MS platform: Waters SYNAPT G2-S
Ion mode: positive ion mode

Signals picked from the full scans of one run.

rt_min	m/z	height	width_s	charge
5.99	413.243	1.9e3	9	2
5.99	356.143	1.2e3	8	-
5.99	146.089	1.0e3	7	-
5.99	215.103	5.5e2	29	-
5.99	191.119	4.5e2	6	-
6.01	597.157	3.2e3	5	-
6.01	377.142	2.5e3	7	1
6.01	416.286	1.7e3	13	1
6.01	562.257	1.3e3	7	-
6.01	262.107	1.3e3	7	-
6.01	268.104	1.3e3	4	-
6.01	288.203	1.1e3	11	-
6.01	208.046	8.1e2	12	-
6.01	362.994	7.0e2	12	-
6.01	415.193	6.3e2	11	-
6.01	664.342	6.1e2	6	-
6.03	301.116	6.2e3	7	1
6.03	136.076	3.6e3	7	-
6.03	444.293	3.3e3	7	-
6.03	583.233	2.8e3	8	-
6.03	466.265	2.7e3	7	1
6.03	299.082	1.7e3	4	-
6.03	342.109	1.5e3	8	-
6.03	408.232	7.7e2	21	-
6.03	306.145	5.6e2	10	-
6.03	341.176	5.1e2	11	-
6.03	431.219	5.0e2	6	-
6.04	293.113	2.5e3	10	-
6.04	590.124	1.3e3	4	-
6.04	355.162	1.2e3	10	-
6.04	358.876	7.3e2	4	-
6.04	435.044	5.8e2	8	-
6.04	494.225	5.6e2	9	-
6.04	152.057	5.5e2	21	-
6.04	384.178	5.3e2	7	-
6.04	569.750	4.7e2	5	-
6.06	463.203	7.8e3	7	-
6.06	380.192	7.7e3	7	-
6.06	485.185	3.9e3	7	1
6.06	315.095	3.4e3	10	1
6.06	555.244	1.2e3	8	-
6.06	357.178	1.1e3	22	-
6.06	133.061	8.7e2	24	-
6.06	465.209	6.9e2	4	-
6.06	612.107	5.5e2	4	-
6.06	379.200	5.0e2	9	-
6.08	332.182	4.4e3	9	1
6.08	243.134	1.3e3	17	-
6.08	435.211	1.1e3	6	-
6.08	484.249	8.2e2	10	-
6.08	554.993	7.4e2	11	-
6.08	338.176	6.1e2	11	-
6.08	424.223	6.0e2	8	-
6.08	159.071	5.6e2	13	-
6.11	360.213	8.7e3	7	1
6.11	379.158	3.5e3	14	-
6.11	382.195	3.1e3	7	1
6.11	213.160	2.8e3	8	-
6.11	468.290	2.5e3	6	-
6.11	404.819	1.5e3	22	-
6.11	357.250	1.2e3	9	-
6.11	367.196	1.0e3	5	-
6.11	437.209	9.9e2	7	-
6.11	262.887	9.1e2	22	-
6.11	502.577	8.5e2	11	-
6.11	365.180	7.6e2	14	-
6.11	473.231	7.4e2	7	-
6.11	569.502	6.6e2	8	-
6.11	444.137	6.4e2	7	-
6.11	247.069	4.8e2	9	-
6.12	312.191	3.4e3	7	-
6.12	676.077	3.2e3	9	1
6.12	491.585	2.0e3	7	2
6.12	118.086	1.7e3	14	-
6.12	306.852	1.7e3	25	-
6.12	395.191	1.6e3	8	-
6.12	381.187	8.3e2	14	-
6.12	136.923	8.3e2	10	-
6.12	113.964	8.2e2	23	-
6.12	142.939	7.7e2	26	-
6.12	466.748	7.0e2	6	-
6.12	394.164	6.6e2	7	-
6.12	260.196	6.3e2	4	-
6.12	461.234	6.1e2	9	-
6.12	538.218	4.9e2	12	-
6.14	308.121	7.7e3	7	1
6.14	393.211	5.7e3	9	1
6.14	455.758	2.2e3	6	2
6.14	304.509	2.2e3	4	-
6.14	698.060	1.1e3	10	-
6.14	513.162	1.0e3	6	-
6.14	278.563	7.0e2	7	-
6.14	314.208	6.8e2	9	-
6.14	796.028	6.4e2	7	-
6.14	406.206	5.8e2	12	-
6.14	426.801	5.6e2	14	-
6.14	477.218	5.4e2	9	-
6.14	590.276	5.2e2	6	-
6.16	164.921	5.4e3	30	-
6.16	395.672	1.7e3	5	-
6.16	301.075	1.6e3	35	-
6.16	450.243	1.2e3	6	-
6.16	203.053	9.8e2	21	-
6.16	476.229	8.1e2	9	-
6.16	453.202	7.7e2	12	-
6.16	372.117	6.5e2	14	-
6.16	355.198	6.2e2	11	-
6.16	488.239	5.8e2	24	-
6.16	197.128	4.7e2	11	-
6.18	279.093	6.7e3	129	-
6.18	244.129	3.1e3	7	-
6.18	641.290	2.5e3	4	-
6.18	480.221	1.5e3	6	-
6.18	375.221	1.2e3	13	-
6.18	410.154	1.2e3	9	-
6.18	460.236	1.0e3	9	-
6.18	444.221	1.0e3	6	-
6.18	340.222	1.0e3	4	-
6.18	524.767	9.1e2	11	-
6.18	329.077	8.5e2	7	-
6.18	569.281	8.3e2	8	-
6.18	203.103	7.5e2	8	-
6.18	516.250	6.9e2	8	-
6.18	278.854	6.2e2	13	-
6.18	224.128	5.2e2	23	-
6.18	179.981	5.0e2	13	-
6.18	359.224	4.9e2	5	-
6.18	420.789	4.4e2	9	-
6.18	171.149	4.4e2	14	-
6.19	340.148	6.5e3	9	1
6.19	318.165	3.9e3	13	1
6.19	391.199	1.9e3	8	-
6.19	462.221	8.7e2	14	-
6.19	514.259	8.5e2	8	-
6.19	136.921	8.0e2	16	-
6.19	432.215	7.8e2	21	-
6.19	398.803	5.0e2	9	-
6.21	443.115	3.2e3	6	-
6.21	537.225	2.1e3	7	-
6.21	504.244	2.1e3	9	-
6.21	416.143	1.4e3	9	-
6.21	403.219	1.3e3	12	-
6.21	132.102	1.1e3	16	-
6.21	411.131	1.1e3	7	-
6.21	417.198	9.8e2	8	-
6.21	245.123	8.5e2	7	-
6.21	481.229	8.4e2	11	-
6.21	432.137	8.0e2	7	-
6.21	335.105	7.9e2	10	-
6.21	543.306	7.2e2	11	-
6.21	339.163	7.2e2	11	-
6.21	177.948	6.9e2	21	-
6.21	382.836	6.1e2	16	-
6.23	435.208	6.6e3	7	1
6.23	357.212	5.4e3	10	-
6.23	324.146	4.7e3	6	-
6.23	425.250	4.4e3	6	-
6.23	313.121	4.4e3	6	-
6.23	457.190	3.5e3	8	-
6.23	504.229	3.3e3	9	-
6.23	326.181	3.2e3	4	-
6.23	526.212	2.5e3	8	-
6.23	463.720	2.0e3	4	-
6.23	466.226	1.6e3	6	-
6.23	193.133	1.5e3	7	-
6.23	280.096	1.4e3	32	-
6.23	269.160	1.4e3	7	-
6.23	468.206	7.4e2	19	-
6.23	448.220	7.2e2	13	-
6.24	367.151	1.7e3	9	-
6.24	217.111	1.7e3	10	-
6.24	415.191	1.5e3	8	-
6.24	388.274	1.4e3	19	-
6.24	180.088	1.3e3	5	-
6.24	302.099	1.3e3	6	-
6.24	496.226	1.1e3	6	-
6.24	377.189	1.1e3	11	-
6.24	395.224	1.0e3	10	-
6.24	463.208	9.9e2	5	-
6.24	514.246	9.1e2	11	-
6.24	442.197	6.2e2	9	-
6.24	350.138	6.1e2	6	-
6.26	455.174	6.1e3	11	1
6.26	242.186	5.7e3	7	-
6.26	317.112	4.3e3	8	-
6.26	356.121	2.0e3	6	-
6.26	349.139	1.6e3	11	-
6.26	415.183	1.2e3	9	-
6.26	359.197	1.2e3	10	-
6.26	225.159	1.0e3	7	-
6.26	550.235	1.0e3	9	-
6.26	437.256	1.0e3	6	-
6.26	378.697	8.2e2	8	-
6.26	300.102	8.1e2	6	-
6.26	495.246	6.3e2	6	-
6.26	510.228	6.2e2	15	-
6.26	516.258	5.9e2	8	-
6.28	334.139	7.6e3	7	1
6.28	640.255	4.0e3	5	-
6.28	575.338	3.3e3	3	-
6.28	409.171	2.8e3	11	-
6.28	553.260	2.5e3	16	-
6.28	398.160	1.4e3	9	-
6.28	425.202	1.3e3	18	-
6.28	437.218	1.3e3	7	-
6.28	318.217	1.3e3	5	-
6.28	441.234	1.1e3	6	-
6.28	512.197	9.3e2	9	-
6.28	477.158	7.9e2	9	-
6.28	249.123	7.9e2	8	-
6.28	387.191	6.9e2	6	-
6.28	356.184	5.1e2	7	-
6.30	384.115	8.2e3	5	-
6.30	267.134	7.0e3	7	1
6.30	447.208	5.2e3	11	1
6.30	618.272	4.7e3	5	1
6.30	245.092	2.4e3	6	-
6.30	252.072	2.4e3	5	-
6.30	443.157	2.2e3	11	-
6.30	564.251	1.7e3	8	-
6.30	431.154	1.5e3	5	-
6.30	338.134	1.3e3	12	-
6.30	456.318	1.3e3	5	-
6.30	799.504	1.2e3	4	-
6.30	403.145	1.1e3	8	-
6.30	554.254	9.8e2	14	-
6.30	257.173	9.3e2	4	-
6.30	406.221	8.9e2	5	-
6.30	284.099	8.6e2	5	-
6.30	178.123	7.6e2	26	-
6.31	402.127	5.3e3	10	-
6.31	469.189	3.8e3	7	-
6.31	345.145	3.2e3	5	1
6.31	289.115	2.2e3	7	-
6.31	386.205	2.2e3	11	-
6.31	296.162	2.0e3	7	-
6.31	422.202	1.9e3	10	-
6.31	635.223	1.7e3	5	-
6.31	389.204	1.6e3	9	-
6.31	328.690	1.6e3	6	-
6.31	736.903	1.3e3	4	-
6.31	354.164	1.2e3	8	-
6.31	573.289	1.1e3	9	-
6.31	639.225	6.5e2	11	-
6.33	491.269	8.2e3	8	3
6.33	366.176	4.6e3	5	-
6.33	421.209	3.5e3	4	-
6.33	535.239	2.7e3	4	2
6.33	195.113	2.5e3	7	-
6.33	490.215	1.4e3	9	-
6.33	439.219	1.4e3	10	-
6.33	488.309	1.3e3	9	-
6.33	396.120	1.2e3	5	-
6.33	624.228	1.1e3	6	-
6.33	308.686	1.0e3	6	-
6.33	521.317	1.0e3	11	-
6.33	326.132	8.8e2	7	-
6.33	381.153	7.3e2	6	-
6.35	303.095	8.7e3	6	-
6.35	333.501	5.1e3	5	3
6.35	391.711	5.1e3	5	-
6.35	359.265	4.3e3	6	1
6.35	510.740	3.6e3	5	2
6.35	442.233	3.4e3	6	-
6.35	570.298	3.3e3	6	1
6.35	327.498	3.2e3	5	-
6.35	365.105	3.1e3	38	-
6.35	427.197	1.9e3	7	-
6.35	467.217	1.6e3	10	-
6.35	200.071	1.2e3	6	-
6.35	283.124	7.5e2	24	-
6.36	397.169	6.0e3	12	-
6.36	235.107	3.9e3	7	-
6.36	263.102	2.6e3	5	-
6.36	422.553	2.2e3	5	-
6.36	246.076	2.1e3	6	-
6.36	475.244	1.5e3	7	-
6.36	480.214	1.1e3	10	-
6.36	175.087	1.0e3	7	-
6.36	350.185	8.3e2	9	-
6.38	387.271	6.6e3	20	-
6.38	374.132	2.7e3	8	-
6.38	357.208	2.2e3	10	-
6.38	302.196	1.9e3	6	-
6.38	547.271	1.8e3	12	-
6.38	569.253	1.5e3	14	-
6.38	357.249	1.3e3	11	-
6.38	461.231	1.1e3	7	-
6.38	537.267	1.0e3	10	-
6.38	591.270	1.0e3	9	-
6.38	176.078	9.3e2	6	-
6.38	394.215	9.3e2	9	-
6.38	341.164	8.2e2	9	-
6.38	338.177	7.5e2	14	-
6.40	459.244	7.5e3	6	-
6.40	375.187	6.3e3	11	-
6.40	481.227	5.7e3	7	-
6.40	476.232	2.5e3	10	-
6.40	421.178	1.9e3	7	-
6.40	416.715	1.7e3	12	-
6.40	368.228	1.6e3	7	-
6.40	386.133	1.3e3	8	-
6.40	247.119	1.2e3	8	-
6.42	354.200	9.3e3	6	-
6.42	213.159	6.9e3	6	-
6.42	314.207	5.0e3	6	-
6.42	185.165	3.1e3	8	-
6.42	376.187	2.7e3	9	-
6.42	414.270	2.6e3	13	-
6.42	326.170	2.4e3	8	-
6.42	539.247	1.3e3	8	-
6.42	518.241	1.2e3	17	-
6.44	350.133	6.8e3	7	-
6.44	340.148	6.4e3	9	-
6.44	211.144	5.9e3	10	-
6.44	373.208	2.9e3	9	-
6.44	368.189	2.0e3	7	-
6.44	183.149	1.0e3	8	-
6.44	457.242	9.3e2	6	-
6.44	436.187	9.1e2	5	-
6.46	449.218	5.3e3	5	-
6.46	343.192	5.0e3	9	-
6.46	393.698	3.6e3	9	-
6.46	393.448	3.0e3	6	-
6.46	478.228	2.7e3	6	-
6.46	818.361	2.5e3	6	-
6.46	582.263	1.9e3	7	-
6.46	300.155	1.4e3	12	-
6.46	510.239	1.2e3	10	-
6.46	161.093	1.1e3	5	-
6.46	719.284	9.3e2	11	-
6.46	368.528	8.4e2	8	-
6.48	491.198	7.3e3	6	-
6.48	467.695	7.2e3	5	2
6.48	454.905	6.0e3	4	-
6.48	312.133	5.7e3	5	3
6.48	160.043	4.2e3	7	-
6.48	597.244	4.1e3	4	-
6.48	415.210	2.7e3	8	-
6.48	513.181	2.6e3	7	-
6.48	494.241	2.4e3	11	-
6.48	380.654	2.3e3	4	-
6.48	366.209	1.9e3	14	-
6.48	514.264	1.6e3	6	-
6.48	291.640	1.6e3	4	-
6.48	415.456	1.3e3	9	-
6.48	338.142	1.3e3	7	-
6.48	525.727	9.8e2	12	-
6.50	405.209	8.4e3	15	-
6.50	231.113	5.4e3	5	-
6.50	171.113	5.3e3	9	-
6.50	437.743	4.9e3	5	-
6.50	182.081	4.6e3	6	-
6.50	485.272	3.6e3	6	-
6.50	584.264	3.6e3	6	-
6.50	562.283	3.0e3	5	-
6.50	600.268	2.6e3	5	-
6.50	354.704	2.6e3	4	-
6.50	392.698	2.6e3	4	-
6.50	136.076	2.4e3	10	-
6.50	675.365	2.3e3	4	-
6.50	354.955	2.2e3	5	-
6.50	384.117	1.8e3	5	-
6.50	559.274	1.5e3	14	-
6.50	581.276	1.4e3	9	-
6.50	169.097	1.3e3	8	-
6.50	466.195	1.2e3	8	-
6.50	465.246	1.2e3	9	-
6.51	250.116	8.0e3	14	-
6.51	467.223	4.9e3	12	-
6.51	499.288	4.6e3	4	-
6.51	486.261	4.3e3	5	-
6.51	566.257	4.1e3	12	-
6.51	211.108	3.7e3	14	-
6.51	343.590	3.2e3	4	-
6.51	343.390	2.8e3	4	-
6.51	259.108	2.4e3	6	-
6.51	471.207	2.1e3	11	-
6.51	658.351	2.1e3	6	-
6.51	416.214	1.8e3	8	-
6.51	431.217	1.8e3	7	-
6.51	548.258	1.7e3	8	-
6.51	426.208	1.4e3	15	-
6.51	506.279	1.2e3	9	-
6.53	372.117	9.1e3	5	-
6.53	378.127	8.4e3	4	-
6.53	534.266	6.9e3	5	1
6.53	464.023	4.9e3	5	-
6.53	520.260	4.1e3	8	-
6.53	344.185	3.7e3	10	-
6.53	247.110	3.4e3	7	-
6.53	550.300	2.8e3	6	-
6.53	532.261	2.5e3	11	-
6.53	386.687	2.3e3	4	3
6.53	498.254	2.1e3	7	-
6.53	365.183	2.0e3	14	-
6.53	515.322	1.9e3	11	-
6.53	432.138	1.8e3	5	-
6.53	275.102	1.5e3	10	-
6.55	371.193	6.2e3	17	-
